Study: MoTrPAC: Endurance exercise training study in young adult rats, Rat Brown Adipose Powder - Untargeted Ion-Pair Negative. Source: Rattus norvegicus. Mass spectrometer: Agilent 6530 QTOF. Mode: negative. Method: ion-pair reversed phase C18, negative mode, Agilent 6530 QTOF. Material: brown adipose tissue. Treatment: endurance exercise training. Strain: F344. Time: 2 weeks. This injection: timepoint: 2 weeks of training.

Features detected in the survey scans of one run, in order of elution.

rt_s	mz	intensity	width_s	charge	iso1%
750	451.022	2.1e3	11	-	-
751	431.022	2.3e3	29	-	-
751	457.015	2.1e3	12	-	-
753	509.036	2.2e3	15	-	-
753	621.036	2.0e3	13	-	-
754	294.984	3.2e3	5	-	-
754	447.022	2.9e3	34	-	-
755	455.020	2.2e3	14	-	-
755	465.016	2.2e3	8	-	-
756	497.029	2.3e3	9	-	-
757	545.025	2.5e3	24	-	-
757	591.032	2.3e3	18	-	-
758	1075.702	2.8e3	66	-	-
758	513.029	2.5e3	15	-	-
758	473.026	2.3e3	11	-	-
759	514.284	4.0e3	7	-	-
759	512.269	2.9e3	6	-	-
759	481.021	2.5e3	12	-	-
759	559.036	2.4e3	16	-	-
759	373.012	2.1e3	20	-	-
759	403.010	2.0e3	9	-	-
760	484.376	3.7e3	6	-	-
760	454.051	3.2e3	8	-	-
761	515.031	2.4e3	6	-	-
761	553.030	2.3e3	21	-	-
762	387.022	2.5e3	51	-	-
762	541.037	2.4e3	17	-	-
762	613.022	2.2e3	18	-	-
762	908.205	2.1e3	6	-	-
763	527.035	2.5e3	19	-	-
764	555.033	2.4e3	17	-	-
764	429.024	2.1e3	19	-	-
765	423.011	3.0e3	61	-	-
765	497.028	3.0e3	18	-	-
765	457.022	2.2e3	17	-	-
765	625.029	2.1e3	10	-	-
766	623.030	2.4e3	12	-	-
766	427.026	2.0e3	7	-	-
767	537.030	2.8e3	23	-	-
767	589.039	2.8e3	12	-	-
767	435.013	2.4e3	11	-	-
767	1160.678	2.0e3	78	-	-
768	455.017	3.5e3	24	-	-
768	477.022	2.8e3	14	-	-
768	493.027	2.5e3	28	-	-
768	413.010	2.4e3	21	-	-
768	373.010	2.4e3	18	-	-
768	631.029	2.1e3	17	-	-
769	559.028	2.9e3	7	-	-
769	449.018	2.8e3	52	-	-
769	339.302	2.3e3	8	-	-
769	503.024	2.1e3	11	-	-
769	326.991	2.1e3	8	-	-
769	553.039	2.1e3	16	-	-
769	685.034	2.0e3	17	-	-
770	417.017	2.5e3	27	-	-
770	431.023	2.4e3	16	-	-
770	409.005	2.1e3	18	-	-
771	864.181	7.7e3	6	1	36
771	495.029	3.1e3	28	-	-
771	575.034	3.0e3	24	-	-
771	391.005	2.9e3	40	-	-
771	483.027	2.7e3	9	-	-
771	431.287	2.6e3	7	-	-
771	886.162	2.5e3	6	-	-
771	443.023	2.2e3	16	-	-
772	633.038	2.5e3	12	-	-
772	639.035	2.5e3	17	-	-
772	451.026	2.3e3	15	-	-
772	435.019	2.1e3	13	-	-
772	425.339	2.1e3	7	-	-
773	637.037	3.1e3	12	-	-
773	506.009	2.2e3	19	-	-
773	399.013	2.0e3	17	-	-
774	587.033	3.0e3	13	-	-
774	405.017	2.8e3	40	-	-
774	437.020	2.8e3	39	-	-
774	683.044	2.1e3	20	-	-
774	715.033	2.0e3	17	-	-
774	425.015	2.0e3	15	-	-
775	571.036	3.2e3	26	-	-
775	463.017	2.9e3	12	-	-
775	400.246	2.8e3	5	-	-
775	451.018	2.4e3	30	-	-
775	489.028	2.1e3	33	-	-
776	513.027	3.3e3	19	-	-
776	745.034	2.3e3	14	-	-
776	379.003	2.0e3	26	-	-
777	475.022	2.5e3	22	-	-
778	545.028	4.3e3	42	1	32
778	497.018	3.7e3	43	-	-
778	515.025	3.6e3	22	-	-
778	529.031	3.4e3	24	-	-
778	479.024	3.2e3	41	1	37
778	611.030	3.1e3	18	-	-
778	401.006	2.9e3	31	-	-
778	433.010	2.6e3	12	-	-
778	459.021	2.5e3	8	-	-
779	499.025	3.7e3	12	-	-
779	363.004	2.3e3	25	-	-
780	569.035	3.0e3	19	-	-
780	440.226	2.4e3	5	-	-
780	534.026	2.1e3	41	-	-
780	555.354	2.0e3	5	-	-
781	558.328	5.9e3	5	1	39
781	501.022	3.6e3	25	-	-
781	428.277	3.3e3	7	-	-
781	553.032	3.2e3	13	-	-
781	717.044	2.2e3	11	-	-
782	469.023	3.8e3	46	-	-
782	633.030	3.7e3	17	1	44
782	637.032	3.3e3	4	-	-
783	487.019	4.4e3	30	-	-
783	499.018	3.8e3	66	-	-
783	421.010	2.1e3	61	-	-
784	615.037	4.0e3	21	-	-
784	455.015	3.8e3	24	-	-
784	509.019	3.5e3	32	-	-
784	465.018	2.9e3	28	-	-
784	435.012	2.9e3	20	-	-
784	564.030	2.6e3	21	-	-
784	445.010	2.4e3	10	-	-
784	431.010	2.2e3	9	-	-
785	519.023	4.8e3	44	-	-
785	565.033	4.0e3	22	-	-
785	559.032	3.5e3	29	-	-
785	503.021	2.7e3	8	-	-
785	439.015	2.4e3	15	-	-
785	343.260	2.3e3	6	-	-
785	841.039	2.1e3	10	-	-
785	620.039	2.0e3	15	-	-
786	143.108	5.4e3	5	-	-
786	401.338	3.4e3	9	-	-
786	457.010	2.6e3	8	-	-
786	419.009	2.3e3	20	-	-
787	251.096	7.8e3	5	-	-
787	385.271	6.2e3	6	-	-
787	441.008	3.2e3	31	-	-
787	332.183	2.5e3	5	-	-
787	413.006	2.4e3	13	-	-
787	443.016	2.1e3	20	-	-
787	536.018	2.0e3	16	-	-
788	561.027	5.3e3	52	1	42
788	695.031	4.3e3	18	-	-
788	503.012	3.7e3	40	-	-
788	437.011	2.6e3	13	-	-
789	583.031	5.9e3	39	1	36
789	565.023	4.8e3	37	-	-
789	547.028	4.5e3	29	-	-
789	498.290	4.4e3	5	-	-
789	577.024	4.4e3	39	-	-
789	533.029	4.4e3	27	-	-
789	611.036	4.3e3	26	-	-
789	523.011	4.2e3	43	1	49
789	543.031	3.7e3	36	-	-
789	461.019	2.9e3	12	-	-
789	431.019	2.4e3	7	-	-
789	628.038	2.2e3	10	-	-
790	559.023	4.3e3	29	-	-
790	531.022	4.3e3	66	-	-
790	467.016	3.9e3	62	-	-
790	491.017	2.9e3	30	-	-
790	453.012	2.7e3	26	-	-
790	666.037	2.6e3	16	-	-
790	459.012	2.4e3	20	-	-
790	602.039	2.3e3	8	-	-
790	662.047	2.3e3	8	-	-
790	674.050	2.2e3	5	-	-
790	407.006	2.1e3	21	-	-
791	378.154	4.3e3	5	-	-
791	759.038	4.2e3	19	-	-
791	527.026	4.1e3	32	-	-
791	571.031	3.6e3	16	-	-
791	471.012	3.1e3	44	-	-
791	485.019	3.1e3	45	-	-
791	375.179	2.6e3	5	-	-
791	447.014	2.4e3	14	-	-
791	648.040	2.3e3	20	-	-
791	221.155	2.3e3	4	-	-
791	429.008	2.2e3	37	-	-
791	443.013	2.2e3	8	-	-
791	873.051	2.1e3	11	-	-
791	654.043	2.0e3	10	-	-
792	575.032	4.1e3	23	-	-
792	719.043	3.9e3	17	-	-
792	525.023	3.7e3	44	-	-
792	667.037	3.6e3	25	-	-
792	493.018	3.1e3	7	-	-
792	849.049	2.7e3	23	-	-
792	574.030	2.5e3	23	-	-
792	381.003	2.4e3	22	-	-
792	875.052	2.3e3	23	-	-
792	392.996	2.2e3	15	-	-
792	700.039	2.0e3	15	-	-
793	609.030	4.8e3	68	-	-
793	603.033	3.8e3	26	1	56
793	521.020	3.1e3	24	-	-
793	495.022	3.0e3	24	-	-
793	475.015	2.8e3	15	-	-
793	433.013	2.3e3	37	-	-
793	826.025	2.2e3	37	-	-
793	588.026	2.1e3	8	-	-
794	515.017	4.5e3	38	-	-
794	635.034	4.2e3	35	-	-
794	529.020	4.0e3	38	-	-
794	463.010	3.7e3	32	-	-
794	602.030	2.8e3	24	-	-
794	578.034	2.6e3	34	-	-
794	863.049	2.5e3	26	-	-
794	606.035	2.4e3	25	-	-
794	518.015	2.2e3	51	-	-
795	517.019	4.0e3	49	-	-
795	653.040	3.7e3	30	-	-
796	537.021	6.5e3	42	-	-
796	505.015	5.3e3	59	-	-
796	555.016	5.2e3	42	-	-
796	629.033	5.0e3	56	-	-
796	697.045	4.8e3	7	-	-
796	439.007	3.0e3	35	-	-
796	477.014	3.0e3	17	-	-
796	484.256	2.7e3	5	-	-
796	825.041	2.5e3	8	-	-
796	883.062	2.4e3	41	-	-
797	551.027	5.2e3	39	1	43
797	571.023	4.3e3	28	-	-
797	573.028	4.1e3	36	-	-
797	729.045	4.1e3	7	-	-
797	855.054	3.2e3	53	1	39
797	465.012	2.8e3	21	-	-
797	678.044	2.8e3	11	-	-
797	670.045	2.7e3	28	-	-
797	570.024	2.4e3	35	-	-
797	391.001	2.2e3	13	-	-
797	566.027	2.2e3	33	-	-
797	550.017	2.2e3	53	-	-
798	627.030	5.0e3	67	-	-
798	607.032	4.6e3	47	-	-
798	547.023	4.6e3	14	1	49
798	557.026	3.6e3	33	-	-
798	493.016	2.8e3	17	-	-
798	413.003	2.5e3	24	-	-
798	408.997	2.4e3	5	-	-
798	936.235	2.3e3	5	-	-
798	718.054	2.3e3	13	-	-
798	760.050	2.3e3	18	-	-
798	514.023	2.1e3	24	-	-
799	615.031	5.8e3	30	-	-
799	679.039	4.8e3	24	-	-
799	605.030	4.4e3	25	-	-
799	621.036	4.2e3	42	-	-
799	914.196	3.4e3	7	-	-
799	489.010	3.2e3	27	-	-
799	485.009	3.2e3	29	-	-
799	893.054	2.2e3	23	-	-
799	806.044	2.1e3	13	-	-
799	556.020	2.1e3	38	-	-
799	417.009	2.1e3	11	-	-
800	645.031	5.4e3	53	-	-
800	473.009	4.2e3	46	-	-
800	634.037	3.9e3	27	-	-
800	539.025	3.7e3	26	-	-
800	481.016	2.9e3	39	-	-
800	853.045	2.7e3	23	-	-
800	451.010	2.5e3	16	-	-
800	435.004	2.4e3	18	-	-
800	560.032	2.3e3	28	-	-
801	567.018	5.0e3	48	-	-
801	735.043	4.9e3	46	1	50
801	563.024	4.4e3	66	-	-
801	553.015	4.3e3	31	-	-
801	487.013	4.1e3	10	-	-
801	521.011	3.4e3	28	-	-
801	640.040	2.7e3	36	-	-
801	857.056	2.6e3	53	-	-
801	459.009	2.6e3	9	-	-
801	445.011	2.5e3	15	-	-
801	574.023	2.2e3	14	-	-
802	581.025	5.4e3	51	-	-
802	595.027	5.0e3	66	-	-
802	579.031	4.8e3	31	-	-
802	589.025	4.8e3	53	1	44
802	513.021	3.9e3	60	-	-
802	807.041	3.6e3	27	-	-
802	851.047	3.0e3	22	-	-
802	508.251	2.6e3	4	-	-
802	796.047	2.0e3	11	-	-
803	643.033	5.2e3	54	-	-
803	755.043	4.8e3	51	-	-
803	593.032	4.3e3	44	-	-
803	533.019	4.1e3	27	-	-
803	789.039	3.9e3	22	-	-
803	545.019	3.6e3	23	-	-
803	837.047	3.3e3	25	-	-
803	457.010	3.2e3	40	-	-
803	702.045	2.9e3	21	-	-
803	654.042	2.7e3	25	-	-
803	576.033	2.7e3	45	-	-
803	449.009	2.5e3	11	-	-
803	622.037	2.4e3	50	-	-
803	618.031	2.4e3	23	-	-
803	845.050	2.4e3	19	-	-
803	405.006	2.0e3	13	-	-
804	613.028	5.8e3	57	1	55
804	659.035	4.9e3	60	-	-
804	597.024	4.7e3	28	-	-
804	803.042	4.7e3	21	-	-
804	527.015	3.6e3	30	-	-
804	835.051	3.2e3	50	-	-
804	752.052	3.1e3	31	-	-
804	636.035	3.0e3	38	-	-
804	845.058	2.7e3	34	-	-
804	437.001	2.6e3	25	-	-
804	782.051	2.4e3	20	-	-
804	887.057	2.1e3	28	-	-
804	840.057	2.0e3	37	-	-
805	625.032	5.1e3	49	-	-
805	623.035	4.8e3	38	-	-
805	671.038	4.4e3	35	-	-
805	553.024	4.1e3	20	-	-
805	511.014	3.4e3	22	1	43
805	628.033	3.1e3	18	-	-
805	582.026	2.7e3	39	-	-
805	865.055	2.6e3	35	-	-
805	863.063	2.5e3	36	-	-
805	897.055	2.2e3	17	-	-
805	532.022	2.1e3	20	-	-
805	538.019	2.1e3	36	-	-
806	601.028	6.4e3	47	1	44
806	569.023	6.2e3	51	-	-
806	693.035	5.7e3	46	-	-
806	673.036	5.2e3	53	1	66
806	599.023	4.9e3	47	-	-
806	639.034	4.7e3	48	-	-
806	547.019	4.4e3	18	-	-
806	797.049	4.4e3	48	-	-
806	573.013	4.2e3	33	-	-
806	541.007	3.5e3	29	-	-
806	827.043	3.2e3	30	1	49
806	596.032	3.2e3	45	-	-
806	517.013	3.2e3	29	-	-
806	698.049	3.0e3	13	-	-
806	469.005	2.9e3	22	-	-
806	564.023	2.8e3	19	-	-
806	455.007	2.7e3	12	-	-
806	431.006	2.5e3	21	-	-
807	665.033	6.3e3	49	-	-
807	691.036	5.2e3	55	-	-
807	721.039	5.1e3	55	-	-
807	458.239	5.0e3	5	-	-
807	647.030	5.0e3	32	-	-
807	611.029	4.9e3	21	1	63
807	641.033	4.9e3	63	-	-
807	579.022	4.9e3	23	-	-
807	649.030	4.5e3	42	-	-
807	785.046	4.2e3	50	-	-
807	869.061	3.2e3	54	-	-
807	843.050	3.0e3	33	-	-
807	851.061	2.7e3	21	-	-
807	881.063	2.7e3	20	-	-
807	871.060	2.5e3	25	-	-
807	558.022	2.0e3	20	-	-
807	453.009	2.0e3	10	-	-
807	780.055	2.0e3	23	-	-
808	709.036	6.0e3	51	1	57
808	697.037	5.9e3	47	1	53
808	605.019	5.7e3	12	1	48
808	741.040	5.7e3	50	-	-
808	771.046	5.2e3	44	-	-
808	765.045	5.2e3	34	-	-
808	555.354	4.7e3	5	1	36
808	892.211	4.6e3	8	1	35
808	703.040	4.5e3	53	-	-
808	749.044	4.4e3	49	-	-
808	763.039	4.2e3	52	-	-
808	535.015	4.2e3	54	-	-
808	599.262	4.1e3	5	-	-
808	491.007	3.9e3	32	-	-
808	817.051	3.8e3	47	-	-
808	819.050	3.8e3	49	-	-
808	813.053	3.5e3	33	1	59
808	632.030	3.2e3	44	-	-
808	841.053	3.1e3	42	-	-
808	843.057	3.1e3	21	-	-
808	839.051	3.0e3	41	-	-
808	861.059	3.0e3	38	-	-
808	620.036	2.9e3	29	-	-
808	859.051	2.9e3	51	-	-
808	873.058	2.7e3	17	-	-
808	867.068	2.4e3	9	-	-
808	684.240	2.4e3	4	-	-
808	580.039	2.4e3	14	-	-
808	585.329	2.0e3	4	-	-
809	619.025	7.4e3	46	-	-
809	669.031	5.8e3	50	-	-
809	707.037	5.4e3	47	-	-
809	617.026	5.3e3	36	-	-
809	753.043	5.2e3	44	-	-
809	745.037	4.7e3	40	-	-
809	767.047	4.7e3	41	-	-
809	603.025	3.9e3	26	-	-
